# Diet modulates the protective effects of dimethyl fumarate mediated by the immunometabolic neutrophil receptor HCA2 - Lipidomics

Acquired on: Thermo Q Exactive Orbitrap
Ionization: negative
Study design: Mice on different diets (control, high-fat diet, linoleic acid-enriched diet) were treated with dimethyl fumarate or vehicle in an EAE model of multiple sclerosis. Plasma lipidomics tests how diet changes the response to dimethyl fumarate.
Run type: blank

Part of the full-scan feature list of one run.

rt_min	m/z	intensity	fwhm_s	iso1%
25.91	1558.397	2.3e4	15	-
25.91	1379.178	2.2e4	13	101
25.91	1519.331	2.2e4	12	-
25.91	1109.898	2.1e4	15	-
25.91	1492.306	2.1e4	18	-
25.91	1003.787	2.0e4	24	-
25.91	632.925	1.9e4	18	-
25.91	991.811	1.9e4	7	-
25.94	1112.742	2.4e4	22	-
25.94	1060.764	2.2e4	12	-
25.96	900.649	2.7e4	129	-
25.96	1201.790	2.6e4	42	-
25.96	701.482	2.5e4	22	-
25.96	888.599	2.4e4	24	-
25.96	966.740	2.0e4	47	-
25.96	855.618	1.9e4	22	-
25.96	856.802	1.9e4	22	-
25.96	673.745	1.8e4	14	-
25.96	755.748	1.6e4	20	-
25.96	808.364	1.5e4	8	-
25.98	834.558	2.8e4	15	-
25.98	659.398	2.7e4	58	-
25.98	882.646	2.6e4	71	-
25.98	845.588	2.5e4	88	-
25.98	984.744	2.4e4	16	-
25.98	1182.723	2.3e4	52	-
25.98	639.340	2.2e4	6	-
25.98	1194.743	2.0e4	11	-
25.98	1041.808	1.9e4	23	-
25.98	1445.270	1.9e4	19	-
25.98	662.419	1.8e4	6	-
26.00	1486.752	2.2e4	16	-
26.00	976.848	1.9e4	30	-
26.00	340.204	1.8e4	16	-
26.00	766.920	1.6e4	22	-
26.03	1394.722	2.8e4	34	-
26.03	657.867	2.0e4	22	-
26.03	1307.117	2.0e4	13	-
26.03	537.770	1.9e4	22	-
26.03	869.851	1.6e4	20	-
